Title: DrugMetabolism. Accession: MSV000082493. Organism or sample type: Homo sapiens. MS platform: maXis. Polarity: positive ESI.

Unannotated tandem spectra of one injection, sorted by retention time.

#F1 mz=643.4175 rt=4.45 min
picco 87.079: 7
picco 89.062: 12
picco 109.075: 7
picco 147.106: 12
picco 175.131: 6
picco 194.123: 6
picco 286.989: 6
picco 287.150: 5
picco 348.145: 6
picco 357.203: 7
picco 361.902: 6
picco 464.223: 6
picco 472.971: 5
picco 501.327: 6
picco 532.540: 6
picco 564.294: 7
picco 640.942: 8
picco 643.414: 100

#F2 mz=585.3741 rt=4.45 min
picco 133.085: 4
picco 159.135: 4
picco 208.108: 4
picco 235.159: 4
picco 236.155: 4
picco 255.145: 4
picco 315.204: 6
picco 356.230: 6
picco 493.285: 4
picco 541.215: 4
picco 543.056: 5
picco 550.002: 4
picco 560.836: 6
picco 575.371: 4
picco 578.126: 4
picco 583.266: 7
picco 583.376: 9
picco 585.373: 100

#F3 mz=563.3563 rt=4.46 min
picco 87.043: 6
picco 89.062: 7
picco 101.095: 11
picco 103.077: 7
picco 217.153: 8
picco 260.872: 7
picco 271.113: 5
picco 355.140: 6
picco 387.222: 5
picco 430.281: 6
picco 443.278: 6
picco 492.557: 8
picco 503.293: 6
picco 510.503: 7
picco 525.315: 5
picco 560.350: 8
picco 561.668: 7
picco 563.357: 100

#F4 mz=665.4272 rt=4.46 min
picco 89.064: 10
picco 97.014: 9
picco 116.085: 11
picco 121.090: 11
picco 147.101: 8
picco 177.823: 10
picco 263.184: 8
picco 365.259: 8
picco 454.069: 9
picco 493.296: 11
picco 506.765: 8
picco 531.762: 9
picco 552.329: 16
picco 558.029: 11
picco 564.361: 14
picco 620.468: 9
picco 629.223: 8
picco 665.417: 100

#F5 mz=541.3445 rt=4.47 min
picco 89.064: 8
picco 99.990: 7
picco 121.087: 7
picco 145.127: 5
picco 155.098: 7
picco 169.093: 6
picco 172.973: 6
picco 186.124: 17
picco 209.143: 7
picco 269.180: 6
picco 371.201: 6
picco 387.169: 6
picco 389.213: 6
picco 425.085: 5
picco 454.107: 7
picco 454.723: 6
picco 502.780: 5
picco 541.344: 100

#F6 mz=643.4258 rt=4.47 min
picco 128.077: 62
picco 147.103: 56
picco 159.141: 82
picco 176.114: 100
picco 188.121: 64
picco 199.028: 91
picco 205.148: 64
picco 211.150: 78
picco 212.040: 71
picco 241.178: 56
picco 249.171: 80
picco 294.200: 64
picco 391.310: 56
picco 433.282: 64
picco 444.778: 60
picco 542.977: 58
picco 579.369: 62
picco 640.291: 76

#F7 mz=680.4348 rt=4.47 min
picco 84.047: 12
picco 101.098: 14
picco 145.109: 11
picco 165.083: 18
picco 186.081: 14
picco 215.124: 17
picco 223.148: 12
picco 277.180: 11
picco 361.847: 11
picco 419.166: 12
picco 502.826: 12
picco 612.123: 12
picco 632.956: 12
picco 643.404: 12
picco 651.896: 12
picco 651.960: 14
picco 677.951: 13
picco 680.425: 100

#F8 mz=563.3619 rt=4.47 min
picco 81.023: 5
picco 103.078: 6
picco 131.074: 5
picco 133.087: 9
picco 147.101: 6
picco 193.132: 6
picco 203.170: 7
picco 223.144: 7
picco 262.821: 5
picco 273.192: 6
picco 282.281: 6
picco 355.167: 6
picco 375.242: 6
picco 398.158: 5
picco 409.851: 8
picco 491.015: 5
picco 527.328: 5
picco 563.359: 100

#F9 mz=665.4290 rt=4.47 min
picco 101.099: 8
picco 133.083: 8
picco 139.110: 10
picco 145.125: 21
picco 191.130: 10
picco 208.138: 11
picco 241.164: 7
picco 256.987: 7
picco 277.137: 9
picco 303.082: 12
picco 310.176: 10
picco 368.905: 8
picco 384.841: 8
picco 549.351: 11
picco 600.675: 7
picco 662.430: 12
picco 663.924: 8
picco 665.420: 100

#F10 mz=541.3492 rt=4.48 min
picco 89.059: 14
picco 91.068: 15
picco 103.077: 10
picco 147.100: 10
picco 165.114: 16
picco 208.140: 13
picco 270.985: 11
picco 283.975: 9
picco 287.135: 11
picco 295.185: 10
picco 300.830: 10
picco 345.155: 11
picco 356.193: 10
picco 395.262: 11
picco 417.243: 14
picco 496.317: 11
picco 539.333: 15
picco 541.348: 100

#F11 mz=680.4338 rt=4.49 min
picco 101.058: 14
picco 103.079: 11
picco 145.116: 11
picco 164.137: 11
picco 177.112: 14
picco 193.133: 14
picco 323.224: 14
picco 370.201: 13
picco 491.059: 11
picco 597.051: 14
picco 611.869: 12
picco 627.334: 14
picco 642.254: 11
picco 643.405: 15
picco 676.891: 11
picco 677.431: 20
picco 677.967: 14
picco 680.430: 100

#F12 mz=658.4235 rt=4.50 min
picco 101.096: 21
picco 133.087: 9
picco 165.104: 8
picco 184.117: 8
picco 205.133: 11
picco 247.090: 8
picco 250.802: 8
picco 259.160: 9
picco 265.039: 9
picco 266.158: 10
picco 316.195: 8
picco 447.263: 10
picco 577.564: 12
picco 621.376: 10
picco 628.660: 8
picco 647.407: 10
picco 656.439: 10
picco 658.429: 100

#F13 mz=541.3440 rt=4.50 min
picco 87.083: 9
picco 99.081: 7
picco 122.069: 9
picco 154.109: 9
picco 197.093: 8
picco 274.277: 7
picco 280.137: 10
picco 421.351: 9
picco 449.299: 7
picco 461.231: 7
picco 481.142: 8
picco 483.270: 7
picco 504.225: 8
picco 506.184: 7
picco 538.326: 8
picco 538.838: 11
picco 539.677: 7
picco 541.343: 100

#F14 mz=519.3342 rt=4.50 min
picco 111.056: 9
picco 125.079: 10
picco 133.087: 8
picco 180.106: 10
picco 217.178: 8
picco 244.915: 8
picco 245.217: 7
picco 298.047: 7
picco 314.195: 9
picco 360.263: 8
picco 402.829: 7
picco 421.339: 13
picco 424.157: 7
picco 424.934: 7
picco 430.771: 8
picco 485.199: 11
picco 491.286: 9
picco 519.336: 100

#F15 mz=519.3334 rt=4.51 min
picco 101.061: 65
picco 101.100: 78
picco 116.072: 82
picco 129.095: 60
picco 133.085: 72
picco 145.123: 67
picco 161.116: 60
picco 213.114: 62
picco 223.090: 67
picco 228.953: 78
picco 237.137: 77
picco 332.216: 63
picco 452.850: 62
picco 459.089: 67
picco 487.337: 100
picco 499.310: 63
picco 507.521: 63
picco 517.352: 90

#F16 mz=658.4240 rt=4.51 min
picco 81.034: 6
picco 101.059: 6
picco 142.078: 8
picco 146.126: 7
picco 165.088: 6
picco 185.167: 6
picco 195.104: 6
picco 206.133: 6
picco 289.209: 6
picco 305.200: 6
picco 352.763: 6
picco 448.847: 7
picco 496.829: 8
picco 501.321: 6
picco 569.331: 8
picco 622.403: 6
picco 623.117: 6
picco 658.423: 100

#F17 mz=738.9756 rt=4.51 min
picco 87.047: 16
picco 127.955: 14
picco 131.108: 13
picco 190.150: 13
picco 208.137: 14
picco 300.924: 22
picco 340.911: 13
picco 382.858: 15
picco 522.486: 13
picco 526.067: 17
picco 555.836: 12
picco 642.105: 14
picco 712.120: 15
picco 735.429: 14
picco 736.495: 18
picco 736.789: 15
picco 737.451: 49
picco 738.979: 100

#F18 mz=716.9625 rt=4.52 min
picco 89.060: 13
picco 147.101: 12
picco 172.988: 11
picco 177.111: 14
picco 205.149: 11
picco 212.060: 14
picco 215.134: 12
picco 224.916: 11
picco 250.162: 12
picco 304.841: 11
picco 326.196: 13
picco 331.203: 11
picco 352.237: 13
picco 361.022: 11
picco 690.764: 14
picco 713.988: 11
picco 714.452: 15
picco 716.964: 100

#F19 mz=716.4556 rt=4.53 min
picco 87.081: 9
picco 103.078: 28
picco 139.108: 13
picco 172.111: 9
picco 173.091: 13
picco 253.176: 12
picco 357.932: 11
picco 391.225: 8
picco 421.147: 8
picco 579.368: 8
picco 613.996: 8
picco 616.258: 10
picco 650.903: 8
picco 658.914: 9
picco 680.927: 28
picco 692.222: 10
picco 713.452: 16
picco 716.462: 100

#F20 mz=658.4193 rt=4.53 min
picco 158.989: 5
picco 194.123: 5
picco 199.102: 6
picco 203.168: 6
picco 208.118: 6
picco 216.132: 7
picco 300.830: 5
picco 311.160: 5
picco 359.894: 7
picco 417.243: 7
picco 531.054: 6
picco 582.506: 6
picco 619.226: 5
picco 647.433: 5
picco 648.468: 9
picco 656.080: 13
picco 656.742: 13
picco 658.417: 100

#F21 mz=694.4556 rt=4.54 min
picco 89.060: 15
picco 101.096: 10
picco 212.151: 8
picco 218.938: 9
picco 240.850: 9
picco 243.141: 13
picco 260.144: 11
picco 325.240: 13
picco 363.210: 11
picco 401.259: 9
picco 493.195: 9
picco 518.585: 8
picco 574.286: 9
picco 658.443: 9
picco 676.999: 10
picco 689.814: 12
picco 690.388: 8
picco 694.451: 100

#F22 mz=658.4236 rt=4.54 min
picco 89.061: 10
picco 165.095: 9
picco 274.834: 10
picco 279.190: 10
picco 367.258: 11
picco 408.496: 9
picco 441.187: 9
picco 466.982: 8
picco 515.891: 9
picco 590.953: 8
picco 602.371: 8
picco 613.128: 9
picco 655.909: 14
picco 655.971: 11
picco 656.084: 9
picco 656.412: 14
picco 656.499: 9
picco 658.419: 100

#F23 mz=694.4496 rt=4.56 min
picco 101.059: 10
picco 175.102: 10
picco 192.884: 9
picco 219.161: 10
picco 258.111: 12
picco 261.244: 12
picco 300.719: 15
picco 302.709: 11
picco 325.238: 9
picco 354.890: 11
picco 357.266: 16
picco 399.200: 14
picco 418.245: 9
picco 467.261: 9
picco 549.206: 12
picco 585.272: 11
picco 692.504: 9
picco 694.447: 100

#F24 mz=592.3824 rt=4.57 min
picco 131.110: 10
picco 145.126: 9
picco 175.130: 8
picco 186.130: 8
picco 188.783: 8
picco 189.147: 14
picco 205.142: 9
picco 247.151: 7
picco 284.157: 8
picco 299.149: 6
picco 306.186: 6
picco 389.229: 7
picco 409.261: 10
picco 444.298: 6
picco 470.843: 6
picco 589.385: 9
picco 590.411: 7
picco 592.379: 100

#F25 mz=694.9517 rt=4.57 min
picco 101.062: 17
picco 135.101: 15
picco 140.075: 20
picco 187.110: 16
picco 253.186: 16
picco 277.166: 26
picco 332.215: 21
picco 377.102: 15
picco 420.891: 15
picco 437.041: 18
picco 539.318: 16
picco 563.209: 18
picco 597.713: 23
picco 609.385: 15
picco 650.891: 15
picco 693.400: 22
picco 693.451: 24
picco 694.952: 100

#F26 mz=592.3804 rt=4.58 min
picco 89.063: 5
picco 101.062: 6
picco 131.110: 5
picco 181.108: 4
picco 200.123: 5
picco 205.147: 5
picco 231.153: 6
picco 247.791: 4
picco 249.169: 5
picco 259.162: 5
picco 301.114: 4
picco 301.158: 4
picco 312.335: 6
picco 360.978: 4
picco 424.253: 4
picco 432.253: 5
picco 446.213: 5
picco 592.380: 100

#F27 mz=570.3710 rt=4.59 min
picco 87.066: 11
picco 103.077: 9
picco 177.116: 27
picco 186.080: 9
picco 205.156: 8
picco 216.974: 8
picco 278.956: 8
picco 295.710: 9
picco 395.201: 8
picco 397.258: 10
picco 490.416: 8
picco 510.323: 9
picco 524.276: 10
picco 524.770: 9
picco 534.050: 10
picco 543.375: 16
picco 567.853: 8
picco 570.371: 100

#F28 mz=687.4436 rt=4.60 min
picco 87.082: 21
picco 129.093: 9
picco 133.088: 17
picco 194.953: 10
picco 216.132: 9
picco 249.134: 11
picco 264.161: 9
picco 282.178: 12
picco 325.231: 9
picco 329.175: 9
picco 507.300: 9
picco 529.234: 9
picco 531.355: 9
picco 568.862: 11
picco 670.042: 9
picco 684.852: 11
picco 685.462: 12
picco 687.441: 100

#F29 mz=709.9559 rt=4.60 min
picco 133.088: 12
picco 134.999: 12
picco 147.100: 11
picco 158.967: 12
picco 172.104: 16
picco 197.078: 11
picco 297.915: 11
picco 341.193: 11
picco 344.149: 17
picco 353.150: 12
picco 379.434: 13
picco 484.193: 12
picco 515.027: 12
picco 635.290: 12
picco 660.550: 16
picco 707.456: 34
picco 708.449: 21
picco 709.951: 100

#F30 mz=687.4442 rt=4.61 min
picco 100.946: 5
picco 145.121: 10
picco 177.110: 6
picco 267.179: 5
picco 296.195: 5
picco 339.227: 5
picco 369.217: 5
picco 380.925: 5
picco 433.298: 6
picco 440.990: 5
picco 588.779: 5
picco 642.404: 6
picco 644.020: 5
picco 674.127: 4
picco 676.023: 4
picco 684.965: 5
picco 685.467: 13
picco 687.436: 100

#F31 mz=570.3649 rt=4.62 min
picco 101.097: 9
picco 103.079: 11
picco 121.086: 11
picco 192.138: 7
picco 289.196: 10
picco 308.918: 7
picco 310.054: 10
picco 343.219: 7
picco 345.185: 13
picco 352.242: 11
picco 371.209: 8
picco 374.240: 14
picco 484.151: 10
picco 537.755: 7
picco 550.409: 7
picco 567.384: 11
picco 568.023: 11
picco 570.366: 100

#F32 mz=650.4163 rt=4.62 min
picco 99.084: 8
picco 117.055: 11
picco 117.093: 7
picco 186.107: 8
picco 188.123: 10
picco 249.152: 9
picco 326.859: 7
picco 338.898: 7
picco 341.873: 10
picco 345.188: 10
picco 361.199: 9
picco 408.036: 7
picco 456.867: 10
picco 508.967: 8
picco 549.817: 8
picco 628.360: 10
picco 629.378: 8
picco 650.413: 100

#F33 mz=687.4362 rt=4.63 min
picco 89.062: 10
picco 94.066: 6
picco 101.061: 6
picco 186.124: 7
picco 193.116: 6
picco 253.146: 5
picco 318.203: 5
picco 338.937: 5
picco 412.972: 6
picco 570.267: 5
picco 599.024: 7
picco 626.308: 5
picco 660.309: 7
picco 684.457: 5
picco 684.956: 9
picco 685.408: 7
picco 685.466: 5
picco 687.439: 100

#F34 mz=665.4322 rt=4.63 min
picco 83.021: 7
picco 101.097: 9
picco 115.113: 11
picco 148.107: 7
picco 159.136: 13
picco 173.104: 7
picco 223.144: 6
picco 346.196: 7
picco 346.979: 6
picco 414.891: 7
picco 512.177: 6
picco 517.670: 6
picco 588.783: 6
picco 628.427: 9
picco 643.588: 6
picco 654.438: 7
picco 663.432: 6
picco 665.425: 100

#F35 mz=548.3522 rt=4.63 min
picco 101.098: 12
picco 117.086: 9
picco 260.172: 10
picco 266.184: 15
picco 266.208: 12
picco 318.219: 11
picco 337.963: 8
picco 445.995: 7
picco 457.309: 10
picco 464.931: 8
picco 481.762: 11
picco 482.296: 10
picco 498.982: 10
picco 509.970: 13
picco 523.615: 7
picco 529.328: 11
picco 545.358: 16
picco 548.356: 100

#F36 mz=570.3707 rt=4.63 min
picco 147.104: 100
picco 175.134: 74
picco 191.129: 62
picco 364.875: 86
picco 364.921: 52
picco 366.717: 66
picco 386.875: 54
picco 413.205: 60
picco 454.935: 60
picco 510.121: 54
picco 513.251: 58
picco 525.357: 76
picco 556.704: 58
picco 563.320: 60
picco 568.028: 80
picco 568.352: 98
picco 568.693: 60
picco 568.841: 68

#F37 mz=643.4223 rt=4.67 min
picco 89.062: 48
picco 117.057: 47
picco 147.100: 100
picco 177.102: 45
picco 231.143: 92
picco 252.832: 58
picco 286.982: 47
picco 288.201: 56
picco 357.217: 56
picco 535.938: 83
picco 579.223: 59
picco 608.307: 52
picco 635.844: 48
picco 636.543: 74
picco 640.426: 67
picco 640.931: 50
picco 641.404: 62
picco 641.742: 48

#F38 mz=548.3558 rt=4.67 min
picco 89.062: 11
picco 101.062: 10
picco 179.114: 10
picco 227.163: 11
picco 289.174: 10
picco 290.178: 11
picco 407.822: 10
picco 429.225: 10
picco 452.074: 10
picco 508.214: 9
picco 513.351: 8
picco 529.351: 13
picco 531.319: 9
picco 533.260: 7
picco 543.322: 8
picco 546.436: 12
picco 546.675: 14
picco 548.355: 100

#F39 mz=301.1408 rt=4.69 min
picco 97.100: 10
picco 107.084: 9
picco 115.076: 9
picco 123.115: 7
picco 136.111: 7
picco 149.134: 9
picco 167.151: 11
picco 177.163: 7
picco 211.083: 10
picco 212.107: 12
picco 219.197: 10
picco 247.246: 29
picco 265.254: 7
picco 267.145: 7
picco 283.174: 7
picco 299.182: 9
picco 299.345: 11
picco 301.144: 100

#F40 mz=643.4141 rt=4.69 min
picco 80.947: 5
picco 232.811: 7
picco 297.888: 5
picco 343.210: 5
picco 345.241: 4
picco 364.042: 5
picco 374.824: 5
picco 383.194: 6
picco 410.829: 5
picco 432.308: 5
picco 455.134: 5
picco 471.236: 4
picco 495.867: 5
picco 497.320: 4
picco 641.264: 4
picco 641.413: 12
picco 641.724: 6
picco 643.411: 100

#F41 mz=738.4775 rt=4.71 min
picco 101.094: 7
picco 115.113: 9
picco 205.144: 6
picco 237.157: 8
picco 249.171: 9
picco 307.202: 8
picco 399.255: 7
picco 407.782: 7
picco 412.767: 8
picco 443.206: 10
picco 513.896: 7
picco 538.821: 7
picco 561.633: 12
picco 612.405: 8
picco 640.328: 8
picco 735.508: 11
picco 735.997: 8
picco 738.476: 100

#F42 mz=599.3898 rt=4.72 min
picco 103.077: 27
picco 131.071: 27
picco 133.085: 26
picco 177.157: 23
picco 224.093: 18
picco 293.187: 18
picco 299.125: 24
picco 303.213: 26
picco 313.156: 100
picco 320.250: 32
picco 341.266: 18
picco 341.300: 30
picco 380.945: 20
picco 433.203: 20
picco 475.075: 19
picco 563.161: 20
picco 573.198: 23
picco 597.387: 33

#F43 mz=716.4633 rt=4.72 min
picco 94.071: 5
picco 163.110: 5
picco 171.102: 5
picco 185.112: 6
picco 242.933: 6
picco 259.176: 6
picco 373.236: 5
picco 437.218: 7
picco 505.921: 5
picco 533.342: 5
picco 585.279: 7
picco 603.099: 6
picco 626.259: 6
picco 645.323: 5
picco 679.440: 5
picco 705.960: 8
picco 714.770: 10
picco 716.461: 100

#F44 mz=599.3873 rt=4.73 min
picco 80.947: 5
picco 117.058: 5
picco 161.115: 5
picco 175.135: 6
picco 182.120: 5
picco 191.131: 5
picco 213.110: 6
picco 253.116: 6
picco 277.832: 6
picco 313.152: 19
picco 341.301: 8
picco 342.309: 10
picco 565.299: 7
picco 583.342: 7
picco 596.383: 10
picco 597.324: 6
picco 597.876: 5
picco 599.387: 100

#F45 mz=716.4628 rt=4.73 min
picco 103.053: 5
picco 145.117: 5
picco 189.118: 5
picco 191.124: 4
picco 219.124: 6
picco 227.131: 4
picco 235.154: 5
picco 266.189: 6
picco 279.095: 5
picco 279.168: 5
picco 291.018: 5
picco 303.204: 4
picco 407.964: 6
picco 475.291: 4
picco 576.366: 5
picco 655.836: 4
picco 693.356: 5
picco 716.461: 100

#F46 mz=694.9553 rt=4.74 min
picco 89.059: 12
picco 101.054: 10
picco 103.077: 20
picco 133.085: 18
picco 140.899: 8
picco 158.093: 11
picco 159.141: 10
picco 217.187: 8
picco 294.225: 9
picco 298.194: 11
picco 357.224: 7
picco 419.368: 8
picco 559.630: 7
picco 576.128: 7
picco 658.899: 7
picco 667.885: 7
picco 692.971: 8
picco 694.950: 100

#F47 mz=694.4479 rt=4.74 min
picco 101.104: 6
picco 103.074: 9
picco 128.956: 6
picco 131.068: 7
picco 159.139: 10
picco 160.101: 7
picco 172.107: 9
picco 189.147: 6
picco 204.087: 7
picco 259.180: 8
picco 296.318: 6
picco 352.247: 9
picco 663.414: 7
picco 676.368: 6
picco 691.438: 9
picco 691.965: 6
picco 692.402: 9
picco 694.444: 100

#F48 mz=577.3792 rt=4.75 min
picco 89.064: 8
picco 99.044: 7
picco 101.056: 10
picco 115.115: 7
picco 117.089: 7
picco 143.112: 10
picco 157.088: 11
picco 161.113: 12
picco 174.999: 8
picco 265.030: 7
picco 294.947: 7
picco 322.838: 8
picco 339.223: 7
picco 507.298: 7
picco 516.047: 8
picco 574.380: 7
picco 575.356: 7
picco 577.372: 100

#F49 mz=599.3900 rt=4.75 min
picco 89.060: 12
picco 109.104: 9
picco 127.042: 7
picco 191.130: 13
picco 200.098: 7
picco 208.139: 12
picco 268.140: 7
picco 274.996: 11
picco 303.133: 9
picco 313.153: 17
picco 341.307: 35
picco 441.026: 8
picco 527.065: 9
picco 548.337: 7
picco 555.850: 7
picco 596.388: 13
picco 597.400: 12
picco 599.382: 100

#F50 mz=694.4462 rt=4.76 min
picco 103.076: 14
picco 131.105: 7
picco 134.026: 8
picco 205.172: 11
picco 218.152: 9
picco 223.143: 8
picco 230.148: 11
picco 283.023: 9
picco 503.004: 7
picco 589.767: 7
picco 619.336: 8
picco 635.759: 7
picco 666.405: 8
picco 690.766: 7
picco 691.418: 9
picco 692.009: 16
picco 692.459: 8
picco 694.439: 100

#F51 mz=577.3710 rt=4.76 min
picco 89.052: 14
picco 92.900: 15
picco 109.073: 20
picco 115.111: 13
picco 162.121: 14
picco 178.127: 21
picco 293.126: 16
picco 297.815: 12
picco 301.142: 11
picco 315.192: 16
picco 324.958: 14
picco 393.201: 12
picco 394.243: 16
picco 411.298: 13
picco 471.105: 13
picco 553.009: 13
picco 574.048: 31
picco 577.374: 100

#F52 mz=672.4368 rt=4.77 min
picco 87.080: 5
picco 115.113: 4
picco 148.106: 5
picco 153.118: 5
picco 201.118: 5
picco 218.186: 5
picco 245.171: 4
picco 315.173: 5
picco 338.732: 5
picco 407.309: 6
picco 426.126: 6
picco 481.206: 5
picco 507.279: 5
picco 558.909: 6
picco 576.390: 6
picco 625.341: 4
picco 656.403: 4
picco 672.435: 100

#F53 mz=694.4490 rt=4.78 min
picco 123.126: 8
picco 133.084: 10
picco 147.104: 7
picco 161.111: 7
picco 228.127: 6
picco 248.200: 7
picco 310.756: 6
picco 337.084: 5
picco 348.999: 11
picco 352.238: 6
picco 508.160: 6
picco 584.238: 6
picco 651.072: 9
picco 663.429: 7
picco 672.370: 10
picco 690.385: 9
picco 691.396: 6
picco 694.444: 100

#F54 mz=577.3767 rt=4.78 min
picco 103.067: 11
picco 125.047: 8
picco 188.109: 9
picco 193.118: 11
picco 210.967: 9
picco 288.265: 8
picco 310.985: 10
picco 323.257: 10
picco 345.241: 15
picco 350.850: 9
picco 355.231: 9
picco 457.284: 9
picco 469.012: 8
picco 496.419: 12
picco 532.529: 9
picco 559.319: 9
picco 575.360: 18
picco 577.371: 100

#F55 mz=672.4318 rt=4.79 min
picco 83.085: 3
picco 99.985: 5
picco 131.107: 4
picco 133.090: 5
picco 156.994: 4
picco 222.169: 4
picco 348.055: 4
picco 362.023: 3
picco 373.215: 5
picco 491.180: 4
picco 537.060: 4
picco 542.354: 3
picco 549.347: 4
picco 670.082: 4
picco 670.420: 7
picco 670.735: 4
picco 670.902: 4
picco 672.434: 100

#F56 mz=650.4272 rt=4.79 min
picco 95.052: 6
picco 103.075: 6
picco 115.114: 5
picco 131.103: 5
picco 133.073: 6
picco 135.005: 7
picco 205.148: 6
picco 270.828: 5
picco 293.094: 5
picco 299.217: 6
picco 310.704: 6
picco 396.225: 6
picco 446.819: 5
picco 472.310: 6
picco 486.778: 8
picco 612.716: 6
picco 647.650: 8
picco 650.426: 100

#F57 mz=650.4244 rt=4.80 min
picco 89.066: 7
picco 90.031: 6
picco 148.101: 6
picco 176.141: 9
picco 177.115: 6
picco 203.159: 7
picco 216.946: 8
picco 329.192: 6
picco 398.980: 7
picco 460.274: 6
picco 488.224: 8
picco 555.766: 8
picco 632.559: 6
picco 633.787: 7
picco 634.747: 7
picco 646.715: 6
picco 647.947: 6
picco 650.415: 100

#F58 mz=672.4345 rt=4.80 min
picco 111.037: 8
picco 133.091: 9
picco 141.074: 7
picco 147.099: 8
picco 173.153: 7
picco 213.111: 7
picco 243.097: 6
picco 295.202: 7
picco 481.211: 6
picco 523.303: 7
picco 580.045: 8
picco 609.281: 7
picco 662.886: 7
picco 669.411: 7
picco 669.955: 13
picco 670.107: 8
picco 670.441: 8
picco 672.431: 100

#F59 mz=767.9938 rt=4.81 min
picco 87.048: 14
picco 133.087: 13
picco 158.122: 12
picco 161.115: 14
picco 279.153: 15
picco 289.171: 11
picco 322.239: 11
picco 332.235: 13
picco 426.265: 12
picco 507.136: 11
picco 568.077: 13
picco 568.356: 13
picco 630.339: 15
picco 634.122: 13
picco 747.942: 11
picco 765.025: 17
picco 766.339: 15
picco 767.985: 100

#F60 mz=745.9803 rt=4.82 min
picco 87.048: 73
picco 101.093: 62
picco 227.060: 56
picco 250.168: 65
picco 280.232: 60
picco 290.985: 51
picco 342.181: 62
picco 399.145: 76
picco 488.327: 56
picco 534.331: 100
picco 550.689: 73
picco 589.392: 51
picco 592.844: 51
picco 657.987: 80
picco 661.422: 60
picco 710.402: 62
picco 716.491: 87
picco 743.516: 96
